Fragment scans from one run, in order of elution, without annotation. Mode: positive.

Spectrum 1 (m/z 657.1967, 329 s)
mzs = [657.1931, 639.1804, 629.1937, 625.1641, 613.1988, 451.1378, 435.1041, 419.1095, 391.1141, 245.0783, 229.0466, 217.0830, 213.0521, 197.0215]
intensities = [506, 118, 114, 146, 124, 135, 292, 132, 110, 999, 445, 386, 202, 133]

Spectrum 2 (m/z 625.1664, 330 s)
mzs = [625.1687, 607.1583, 581.1793, 549.1560, 435.1085, 419.1103, 401.0993, 247.0580, 229.0472, 208.0703, 207.0647, 197.0222, 193.0504, 175.0394]
intensities = [173, 113, 49, 23, 26, 72, 999, 22, 125, 36, 75, 36, 23, 29]

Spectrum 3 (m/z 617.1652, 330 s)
mzs = [411.1067, 379.0811, 361.0699, 351.0851, 347.0545, 335.0915, 319.0594, 291.0647, 207.0651, 206.0572, 205.0494, 191.0337, 175.0388, 173.0234]
intensities = [59, 94, 93, 40, 71, 36, 62, 36, 297, 108, 999, 84, 47, 57]

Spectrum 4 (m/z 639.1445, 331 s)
mzs = [434.0970, 433.0889, 375.0838, 366.1049, 365.1008, 247.0578, 246.0498, 229.0470, 228.0391, 227.0314, 207.0650, 191.0701, 178.0578, 177.0544]
intensities = [162, 241, 57, 42, 23, 33, 24, 999, 807, 581, 23, 45, 23, 50]

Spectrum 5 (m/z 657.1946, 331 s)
mzs = [657.1954, 625.1653, 593.1408, 451.1397, 435.1058, 423.1404, 419.1100, 245.0781, 229.0469, 217.0835, 213.0518, 208.0692, 207.0653, 197.0207]
intensities = [609, 92, 152, 184, 128, 115, 217, 999, 363, 329, 170, 75, 75, 161]

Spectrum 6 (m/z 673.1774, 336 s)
mzs = [673.1797, 629.1868, 537.3030, 467.1298, 436.1120, 435.1046, 391.1158, 260.0643, 259.0583, 248.0655, 247.0586, 231.0264, 230.0548, 229.0471]
intensities = [390, 28, 88, 62, 66, 162, 31, 111, 27, 33, 33, 99, 603, 999]

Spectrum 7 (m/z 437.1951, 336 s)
mzs = [437.1936, 419.1818, 387.1587, 231.0626, 230.1303, 229.0478, 213.1280, 212.1195, 207.0649, 203.0692, 202.1350, 189.0550, 187.1115, 175.0391]
intensities = [999, 43, 103, 190, 95, 50, 112, 171, 93, 47, 69, 55, 57, 68]

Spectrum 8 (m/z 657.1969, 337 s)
mzs = [657.1899, 613.1963, 581.1777, 451.1438, 435.1069, 419.1115, 391.1168, 390.1092, 245.0783, 231.0645, 231.0270, 229.0471, 223.0956, 191.0716]
intensities = [42, 50, 45, 127, 85, 85, 61, 64, 999, 48, 59, 320, 78, 63]

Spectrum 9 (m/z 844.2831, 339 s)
mzs = [397.1289, 395.1111, 365.1017, 363.0861, 337.1060, 305.0803, 209.0807, 207.0651, 193.0500, 191.0703, 177.0546, 175.0391, 159.0440, 149.0596]
intensities = [85, 155, 445, 101, 88, 63, 519, 429, 106, 999, 913, 110, 75, 212]

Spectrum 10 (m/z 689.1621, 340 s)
mzs = [689.1624, 657.1368, 645.1682, 521.1791, 483.1068, 482.0968, 452.0867, 451.0793, 434.5347, 276.0398, 246.0294, 245.0207, 231.0636, 194.1236]
intensities = [999, 64, 27, 21, 19, 21, 81, 100, 20, 166, 84, 148, 23, 19]

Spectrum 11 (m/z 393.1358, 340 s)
mzs = [393.1323, 361.0697, 333.0763, 329.0418, 306.0884, 305.0819, 290.3521, 253.0864, 149.0243, 123.9903]
intensities = [999, 126, 62, 24, 31, 79, 21, 21, 36, 21]

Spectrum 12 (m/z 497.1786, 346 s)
mzs = [497.1775, 465.1525, 451.1361, 423.1419, 259.0938, 245.0783, 229.0472, 217.0835, 213.0522, 191.0703, 185.0772, 184.0734, 159.0441, 104.1074]
intensities = [43, 31, 303, 44, 33, 999, 29, 240, 95, 151, 29, 113, 64, 90]

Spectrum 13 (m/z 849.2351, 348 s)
mzs = [834.5912, 641.1608, 437.1192, 435.1051, 398.1031, 391.1151, 247.0570, 231.0626, 230.0546, 229.0471, 228.0393, 227.0307, 203.0681, 199.0362]
intensities = [30, 107, 267, 655, 30, 38, 32, 678, 216, 999, 86, 33, 33, 140]

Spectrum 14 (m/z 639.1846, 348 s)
mzs = [639.1832, 607.1597, 401.0993, 400.1132, 261.0737, 245.0421, 244.0339, 243.0265, 238.8326, 229.0472, 228.0391, 227.0317, 197.0208, 97.9679]
intensities = [167, 91, 999, 16, 18, 15, 119, 75, 14, 77, 14, 21, 35, 11]

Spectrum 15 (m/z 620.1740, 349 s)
mzs = [553.1147, 527.1361, 499.1370, 397.0927, 361.0706, 307.0972, 208.0691, 207.0653, 205.0497, 193.0497, 191.0703, 175.0388, 173.0229, 159.0439]
intensities = [80, 55, 132, 95, 49, 97, 79, 355, 253, 101, 999, 142, 239, 128]

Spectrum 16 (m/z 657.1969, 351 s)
mzs = [451.1368, 419.1097, 391.1133, 390.1049, 247.0956, 245.0782, 231.0628, 229.0470, 223.0962, 215.0675, 213.0518, 191.0703, 189.0549, 177.0547]
intensities = [91, 207, 16, 14, 26, 999, 44, 265, 68, 15, 45, 48, 13, 21]

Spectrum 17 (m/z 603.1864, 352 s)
mzs = [365.1023, 347.0927, 337.1068, 333.0750, 305.0804, 289.0854, 277.0858, 207.0647, 193.0496, 191.0701, 189.0550, 179.0697, 175.0391, 159.0437]
intensities = [817, 143, 286, 262, 399, 495, 182, 502, 256, 999, 128, 215, 196, 235]

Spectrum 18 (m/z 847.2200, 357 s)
mzs = [803.2261, 641.1631, 617.3836, 550.2569, 437.1225, 436.1129, 435.1050, 391.1120, 247.0580, 236.7839, 231.0631, 230.0548, 229.0471, 227.0323]
intensities = [64, 342, 45, 39, 234, 52, 726, 48, 54, 39, 64, 669, 999, 43]

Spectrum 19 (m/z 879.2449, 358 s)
mzs = [879.2457, 758.2341, 467.1276, 443.1815, 436.1107, 435.1044, 334.2012, 260.0657, 259.0578, 230.0549, 229.0689, 229.0473]
intensities = [96, 55, 84, 54, 116, 67, 48, 61, 713, 822, 87, 999]

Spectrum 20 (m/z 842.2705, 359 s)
mzs = [395.1118, 381.0963, 363.0862, 349.0703, 335.0894, 331.0597, 303.0644, 275.0701, 207.0652, 193.0495, 179.0712, 175.0389, 165.0547, 147.0440]
intensities = [160, 88, 119, 13, 48, 26, 31, 22, 999, 183, 12, 194, 28, 66]

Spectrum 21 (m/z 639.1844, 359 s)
mzs = [639.1840, 607.1525, 401.0994, 350.0771, 285.0364, 261.0758, 229.0473, 112.0704]
intensities = [870, 38, 999, 43, 50, 42, 115, 40]

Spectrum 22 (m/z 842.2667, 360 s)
mzs = [395.1117, 381.0973, 363.0864, 335.0916, 331.0570, 303.0628, 275.0714, 207.0652, 193.0497, 179.0709, 175.0390, 165.0551, 147.0441, 140.8154]
intensities = [147, 81, 127, 43, 15, 59, 15, 999, 180, 16, 209, 26, 56, 14]

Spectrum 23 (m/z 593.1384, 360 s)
mzs = [593.1407, 572.7578, 455.5384, 401.7528, 389.0992, 345.7487, 337.1037, 305.0777, 227.0311, 207.0652, 193.0500, 175.0374, 149.0596, 147.0453]
intensities = [999, 52, 54, 50, 414, 49, 65, 59, 91, 233, 83, 56, 55, 48]

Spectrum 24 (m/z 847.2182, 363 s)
mzs = [641.1616, 450.9146, 437.1201, 436.1119, 435.1055, 387.1888, 311.8979, 309.6911, 271.2675, 270.0738, 231.0617, 230.0549, 229.0471, 137.1471]
intensities = [229, 52, 202, 56, 626, 45, 57, 94, 48, 54, 66, 574, 999, 45]

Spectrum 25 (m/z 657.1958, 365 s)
mzs = [657.1945, 613.2042, 451.1361, 419.1095, 390.1057, 387.0817, 246.0863, 245.0783, 231.0630, 229.0468, 217.0832, 213.0530, 197.0208, 191.0701]
intensities = [149, 93, 263, 443, 120, 50, 57, 999, 72, 613, 221, 105, 473, 147]

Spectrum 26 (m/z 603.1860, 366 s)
mzs = [397.1277, 365.1015, 337.1056, 333.0766, 305.0810, 289.0860, 277.0863, 262.9237, 207.0651, 192.0773, 191.0702, 189.0546, 159.0440, 131.0493]
intensities = [186, 206, 51, 35, 31, 26, 31, 27, 37, 27, 999, 199, 174, 24]

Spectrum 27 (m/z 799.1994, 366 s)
mzs = [638.0021, 595.1442, 514.8558, 433.0874, 229.0691, 229.0471, 228.0391, 227.0311, 207.0649, 131.0874]
intensities = [46, 43, 37, 218, 71, 999, 960, 563, 85, 39]

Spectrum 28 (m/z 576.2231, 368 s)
mzs = [527.1699, 509.1607, 499.1786, 495.1436, 467.1491, 451.1506, 449.1394, 439.1531, 421.1394, 411.1599, 407.1251, 379.1329, 351.1373, 189.0554]
intensities = [999, 44, 112, 229, 415, 120, 69, 252, 46, 62, 42, 74, 37, 66]

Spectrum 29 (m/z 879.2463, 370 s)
mzs = [879.2396, 775.5828, 738.3583, 641.1530, 546.2327, 435.1059, 309.7234, 269.7979, 260.0657, 259.0586, 230.0550, 229.0468, 229.0244, 170.0820]
intensities = [97, 54, 40, 42, 47, 127, 48, 45, 210, 228, 568, 999, 77, 45]

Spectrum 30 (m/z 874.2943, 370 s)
mzs = [381.0951, 363.0860, 335.0906, 331.0596, 303.0644, 207.0651, 193.0495, 175.0389, 165.0544, 147.0436, 91.0549]
intensities = [23, 95, 18, 10, 27, 999, 166, 186, 26, 57, 10]

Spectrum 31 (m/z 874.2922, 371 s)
mzs = [395.1109, 381.0958, 363.0862, 335.0918, 303.0651, 207.0651, 193.0495, 175.0389, 165.0545, 147.0438]
intensities = [11, 32, 93, 12, 19, 999, 159, 143, 12, 46]

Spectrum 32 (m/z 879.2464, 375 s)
mzs = [879.2468, 467.1329, 436.1135, 435.1032, 419.2566, 391.1146, 362.6733, 260.0652, 247.0583, 245.0417, 230.0544, 229.0470, 216.0747, 109.0835]
intensities = [276, 41, 42, 283, 35, 103, 32, 683, 31, 41, 411, 999, 31, 30]

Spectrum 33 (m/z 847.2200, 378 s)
mzs = [641.1628, 636.7110, 437.1203, 436.1132, 435.1046, 431.9937, 283.9790, 247.0580, 230.0549, 229.0471]
intensities = [227, 36, 206, 66, 501, 34, 33, 51, 767, 999]

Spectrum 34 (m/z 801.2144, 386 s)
mzs = [622.5991, 595.1564, 563.1302, 551.1656, 389.1012, 383.4096, 175.1140, 110.9050]
intensities = [67, 999, 161, 295, 62, 56, 48, 54]

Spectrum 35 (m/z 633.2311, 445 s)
mzs = [633.2299, 605.2304, 427.1727, 419.1094, 400.6829, 399.1775, 309.7693, 237.1097, 229.0476, 219.1010, 213.0521, 202.0604, 197.0211, 191.0706]
intensities = [277, 78, 999, 74, 26, 459, 31, 479, 82, 28, 584, 91, 28, 33]

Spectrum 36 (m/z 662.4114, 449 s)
mzs = [383.2791, 309.7731, 209.0808, 195.0652, 191.0707, 177.0546, 149.0597, 135.0440, 134.0362, 131.0491, 121.0652]
intensities = [15, 20, 999, 181, 27, 256, 68, 21, 11, 10, 19]

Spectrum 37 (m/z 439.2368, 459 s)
mzs = [395.1110, 393.2307, 360.2209, 355.2171, 337.2047, 319.1942, 195.0294]
intensities = [22, 124, 91, 18, 753, 999, 12]

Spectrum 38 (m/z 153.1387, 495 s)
mzs = [153.1386, 140.9754, 135.9701, 118.9677, 117.9598, 115.9641, 112.0872, 112.0183, 101.0113, 100.0144, 98.0078, 89.0025, 88.0048, 79.9970]
intensities = [999, 20, 33, 9, 73, 6, 9, 54, 37, 18, 56, 177, 8, 14]

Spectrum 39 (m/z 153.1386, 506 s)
mzs = [153.1386, 140.9752, 135.9702, 118.9675, 117.9598, 112.0873, 112.0182, 111.0922, 101.0116, 100.0144, 98.0076, 89.0025, 88.0049, 79.9974]
intensities = [999, 17, 26, 9, 68, 9, 47, 7, 26, 12, 49, 152, 14, 9]

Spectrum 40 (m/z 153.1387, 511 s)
mzs = [153.1386, 140.9754, 135.9701, 118.9673, 117.9597, 112.0872, 112.0182, 107.0859, 101.0117, 100.0146, 98.0077, 89.0025, 88.0047, 79.9972]
intensities = [999, 16, 30, 6, 63, 7, 43, 6, 27, 13, 37, 143, 7, 7]

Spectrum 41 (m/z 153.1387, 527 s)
mzs = [153.1386, 140.9756, 135.9700, 118.9675, 117.9597, 112.0871, 112.0182, 111.0918, 101.0116, 100.0149, 98.0076, 89.0025, 79.9973]
intensities = [999, 13, 22, 6, 49, 10, 30, 5, 30, 11, 34, 105, 6]

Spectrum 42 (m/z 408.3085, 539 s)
mzs = [266.1724, 250.1777, 248.1625, 221.1750, 206.1519, 192.1357, 178.1203, 164.1050, 150.0890, 136.0733, 122.0578, 108.0426, 94.0269, 81.0191]
intensities = [272, 999, 67, 230, 131, 118, 210, 123, 180, 63, 69, 101, 359, 867]

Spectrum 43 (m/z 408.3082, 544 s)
mzs = [266.1733, 250.1775, 248.1607, 221.1749, 206.1521, 192.1366, 178.1208, 164.1048, 150.0895, 136.0739, 122.0580, 108.0426, 94.0267, 81.0191]
intensities = [304, 999, 94, 356, 168, 101, 161, 112, 169, 108, 75, 83, 314, 841]

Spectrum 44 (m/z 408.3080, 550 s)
mzs = [266.1719, 250.1775, 248.1619, 236.1628, 221.1753, 206.1515, 192.1362, 178.1203, 164.1044, 150.0888, 136.0734, 122.0577, 94.0268, 81.0191]
intensities = [179, 999, 100, 106, 272, 153, 161, 176, 214, 138, 123, 103, 435, 916]

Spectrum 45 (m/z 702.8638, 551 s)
mzs = [533.9196, 430.9116, 372.0127, 362.9257, 334.2040, 294.9383, 236.7521, 226.9511, 183.0347, 158.9639, 90.9771, 88.9769]
intensities = [17, 53, 22, 181, 19, 42, 15, 999, 18, 460, 396, 16]

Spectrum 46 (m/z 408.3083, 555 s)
mzs = [266.1722, 250.1775, 248.1625, 221.1747, 206.1508, 192.1362, 178.1201, 164.1043, 150.0888, 136.0736, 122.0579, 108.0422, 94.0267, 81.0191]
intensities = [199, 999, 79, 331, 206, 104, 212, 199, 189, 129, 102, 73, 346, 957]

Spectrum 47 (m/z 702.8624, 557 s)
mzs = [625.1784, 430.9146, 362.9252, 309.7712, 298.2737, 294.9385, 226.9514, 158.9641, 90.9772]
intensities = [14, 38, 156, 19, 14, 23, 999, 450, 368]

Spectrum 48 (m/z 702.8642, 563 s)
mzs = [430.9128, 362.9267, 309.7879, 309.7566, 303.7528, 294.9385, 238.9578, 232.8750, 226.9513, 176.9510, 158.9640, 120.8985, 108.8460, 90.9771]
intensities = [55, 186, 19, 18, 13, 42, 13, 12, 999, 12, 498, 13, 14, 353]

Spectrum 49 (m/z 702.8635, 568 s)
mzs = [473.7054, 430.9137, 362.9259, 309.7667, 294.9397, 259.8735, 230.8730, 226.9513, 158.9640, 90.9771]
intensities = [13, 45, 210, 17, 40, 12, 13, 999, 549, 378]

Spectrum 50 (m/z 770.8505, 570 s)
mzs = [430.9137, 362.9252, 362.8811, 309.7796, 309.7489, 309.7170, 294.9386, 226.9513, 158.9641, 155.8855, 128.8919, 118.1337, 111.1414, 90.9771]
intensities = [86, 181, 28, 19, 17, 17, 27, 999, 503, 16, 14, 14, 19, 327]

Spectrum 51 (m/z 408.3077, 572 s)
mzs = [266.1721, 250.1776, 248.1624, 221.1750, 220.1673, 206.1515, 192.1360, 178.1207, 164.1048, 150.0891, 136.0734, 108.0427, 94.0267, 81.0191]
intensities = [232, 977, 124, 300, 60, 147, 174, 245, 202, 182, 144, 70, 364, 999]

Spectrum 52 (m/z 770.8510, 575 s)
mzs = [647.2612, 443.4581, 430.9142, 362.9258, 309.7744, 303.9965, 294.9393, 226.9512, 158.9641, 127.8977, 90.9771]
intensities = [13, 12, 106, 205, 17, 15, 28, 999, 522, 13, 416]

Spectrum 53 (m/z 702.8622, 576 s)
mzs = [430.9142, 362.9257, 294.9376, 226.9512, 158.9640, 90.9771]
intensities = [45, 189, 46, 999, 497, 391]

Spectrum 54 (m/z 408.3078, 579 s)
mzs = [364.7631, 266.1725, 250.1776, 221.1749, 206.1516, 192.1362, 178.1209, 164.1051, 150.0889, 136.0735, 122.0582, 108.0426, 94.0268, 81.0191]
intensities = [71, 248, 999, 289, 156, 120, 148, 212, 82, 78, 121, 112, 253, 811]

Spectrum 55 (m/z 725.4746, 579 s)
mzs = [725.4737, 640.8482, 589.1317, 539.1787, 495.3452, 374.8737, 350.6998, 290.8004, 253.1193, 148.9982, 137.8909, 117.8427, 110.9849, 87.0737]
intensities = [999, 39, 38, 38, 201, 42, 35, 46, 168, 33, 43, 38, 42, 39]

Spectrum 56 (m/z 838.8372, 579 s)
mzs = [572.4295, 498.9028, 430.9137, 388.4236, 362.9260, 294.9406, 226.9514, 158.9640, 90.9771]
intensities = [12, 13, 197, 12, 227, 41, 999, 425, 339]

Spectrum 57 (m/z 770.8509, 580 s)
mzs = [607.2068, 430.9149, 362.9259, 294.9406, 226.9514, 158.9640, 90.9771]
intensities = [11, 86, 180, 30, 999, 518, 355]

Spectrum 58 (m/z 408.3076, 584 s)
mzs = [266.1723, 250.1775, 248.1623, 236.1629, 221.1754, 206.1525, 192.1355, 178.1203, 164.1046, 150.0891, 136.0735, 108.0423, 94.0269, 81.0191]
intensities = [164, 999, 73, 72, 218, 119, 147, 125, 103, 130, 160, 72, 303, 727]

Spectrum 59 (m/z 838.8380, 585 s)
mzs = [498.9016, 430.9128, 362.9262, 294.9399, 226.9514, 158.9641, 90.9771]
intensities = [19, 187, 223, 41, 999, 433, 315]

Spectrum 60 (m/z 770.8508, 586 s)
mzs = [430.9138, 362.9263, 294.9397, 226.9514, 158.9641, 90.9771]
intensities = [104, 179, 27, 999, 449, 371]

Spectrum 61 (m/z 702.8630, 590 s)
mzs = [430.9127, 362.9260, 294.9388, 226.9514, 158.9641, 90.9771]
intensities = [47, 185, 48, 999, 489, 385]

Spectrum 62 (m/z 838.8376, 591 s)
mzs = [430.9137, 362.9262, 294.9391, 226.9514, 158.9641, 90.9771]
intensities = [176, 224, 45, 999, 412, 260]

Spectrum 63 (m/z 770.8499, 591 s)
mzs = [545.9937, 430.9136, 414.8865, 362.9260, 294.9385, 226.9514, 158.9641, 91.9527, 90.9772]
intensities = [12, 106, 10, 219, 30, 999, 452, 11, 394]

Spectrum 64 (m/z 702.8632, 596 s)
mzs = [430.9143, 362.9260, 294.9385, 226.9514, 158.9641, 90.9771]
intensities = [41, 172, 38, 999, 524, 386]

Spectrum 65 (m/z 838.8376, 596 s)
mzs = [430.9142, 362.9259, 294.9400, 226.9513, 158.9641, 90.9771]
intensities = [170, 254, 30, 999, 440, 289]

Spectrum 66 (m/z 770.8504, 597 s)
mzs = [430.9130, 362.9261, 362.8824, 294.9378, 226.9513, 158.9640, 90.9771]
intensities = [90, 185, 15, 40, 999, 467, 366]

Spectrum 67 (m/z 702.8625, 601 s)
mzs = [430.9139, 362.9259, 294.9393, 226.9513, 158.9640, 90.9771]
intensities = [41, 166, 46, 999, 466, 352]

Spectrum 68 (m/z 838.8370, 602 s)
mzs = [498.8983, 430.9708, 430.9133, 362.9711, 362.9261, 362.8822, 294.9383, 226.9514, 158.9641, 90.9772]
intensities = [17, 11, 158, 13, 206, 15, 43, 999, 432, 333]

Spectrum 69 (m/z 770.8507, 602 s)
mzs = [495.2939, 430.9129, 362.9261, 362.8825, 294.9397, 226.9514, 158.9641, 90.9772]
intensities = [10, 95, 188, 12, 35, 999, 434, 337]

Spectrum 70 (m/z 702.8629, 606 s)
mzs = [430.9129, 362.9259, 294.9380, 226.9513, 158.9640, 90.9771]
intensities = [39, 177, 54, 999, 524, 370]

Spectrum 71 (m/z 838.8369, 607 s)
mzs = [498.8993, 430.9130, 362.9259, 362.8825, 294.9395, 226.9513, 158.9640, 90.9771]
intensities = [19, 162, 220, 15, 43, 999, 412, 280]

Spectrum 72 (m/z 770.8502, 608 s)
mzs = [430.9139, 362.9262, 294.9383, 226.9513, 158.9640, 90.9771]
intensities = [93, 192, 37, 999, 491, 367]

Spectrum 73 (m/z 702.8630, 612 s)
mzs = [430.9125, 362.9260, 294.9384, 226.9514, 158.9640, 90.9771]
intensities = [43, 172, 44, 999, 505, 392]

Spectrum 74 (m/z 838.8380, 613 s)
mzs = [498.9024, 430.9136, 362.9260, 294.9392, 226.9514, 158.9641, 90.9771]
intensities = [20, 180, 258, 45, 999, 464, 301]

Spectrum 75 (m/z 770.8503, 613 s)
mzs = [430.9140, 362.9262, 294.9382, 226.9514, 158.9641, 90.9771]
intensities = [98, 198, 29, 999, 486, 346]

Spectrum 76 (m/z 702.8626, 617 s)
mzs = [430.9140, 362.9259, 294.9389, 226.9514, 158.9641, 91.9487, 90.9771]
intensities = [53, 196, 44, 999, 533, 14, 402]

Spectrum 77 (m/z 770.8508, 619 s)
mzs = [430.9139, 362.9262, 362.8828, 294.9386, 226.9514, 158.9640, 90.9771]
intensities = [88, 175, 10, 35, 999, 460, 350]

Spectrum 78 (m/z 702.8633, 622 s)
mzs = [430.9136, 362.9258, 294.9386, 226.9514, 158.9640, 90.9771]
intensities = [41, 184, 46, 999, 474, 375]

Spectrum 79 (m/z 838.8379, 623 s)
mzs = [520.1010, 498.9025, 430.9132, 362.9259, 294.9398, 226.9514, 158.9641, 91.9495, 90.9771]
intensities = [11, 23, 183, 215, 38, 999, 436, 23, 246]

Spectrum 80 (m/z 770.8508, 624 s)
mzs = [430.9143, 362.9261, 309.7274, 294.9389, 226.9515, 158.9641, 90.9772]
intensities = [93, 199, 10, 43, 999, 465, 354]

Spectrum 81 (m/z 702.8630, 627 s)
mzs = [430.9141, 362.9261, 294.9380, 226.9514, 158.9641, 90.9771]
intensities = [46, 166, 39, 999, 475, 363]

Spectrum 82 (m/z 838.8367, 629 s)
mzs = [430.9137, 362.9261, 362.8821, 294.9399, 226.9514, 158.9640, 90.9772]
intensities = [178, 211, 16, 41, 999, 460, 288]

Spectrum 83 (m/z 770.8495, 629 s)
mzs = [430.9127, 362.9262, 362.8828, 294.9391, 226.9514, 158.9641, 90.9771]
intensities = [89, 193, 13, 32, 999, 480, 347]

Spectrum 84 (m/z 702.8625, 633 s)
mzs = [430.9150, 362.9260, 294.9390, 226.9514, 158.9640, 91.9465, 90.9771]
intensities = [46, 173, 46, 999, 508, 10, 374]

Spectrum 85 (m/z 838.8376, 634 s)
mzs = [498.9001, 430.9134, 362.9259, 294.9378, 226.9513, 158.9641, 90.9771]
intensities = [12, 177, 236, 32, 999, 438, 304]

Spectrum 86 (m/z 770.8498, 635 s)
mzs = [430.9127, 362.9261, 294.9388, 226.9513, 158.9640, 90.9771]
intensities = [72, 209, 31, 999, 527, 368]

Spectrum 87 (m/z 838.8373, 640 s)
mzs = [498.9015, 430.9131, 404.7989, 362.9260, 309.7737, 309.7448, 294.9391, 226.9513, 158.9640, 90.9771]
intensities = [17, 155, 10, 209, 14, 10, 32, 999, 450, 270]

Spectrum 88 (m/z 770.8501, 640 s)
mzs = [430.9131, 362.9258, 294.9389, 226.9513, 158.9640, 90.9771]
intensities = [92, 173, 33, 999, 478, 351]

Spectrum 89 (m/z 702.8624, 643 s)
mzs = [430.9135, 362.9257, 294.9388, 226.9513, 158.9640, 90.9771]
intensities = [41, 172, 49, 999, 514, 375]

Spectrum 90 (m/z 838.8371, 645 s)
mzs = [498.9024, 430.9135, 362.9255, 294.9382, 226.9513, 158.9640, 90.9770]
intensities = [13, 146, 218, 45, 999, 380, 317]

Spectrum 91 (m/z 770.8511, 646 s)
mzs = [430.9134, 362.9260, 294.9388, 226.9514, 158.9641, 90.9771]
intensities = [89, 193, 37, 999, 468, 338]

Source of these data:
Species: Stachytarpheta cayennensis
Instrument: Q Exactive
Sample: method: C18 reverse phase, positive mode, Q Exactive; material: plant; latitude and longitude as deposited: 21.63 N, 158.05 W; extract: methanol-water (4:1)
Data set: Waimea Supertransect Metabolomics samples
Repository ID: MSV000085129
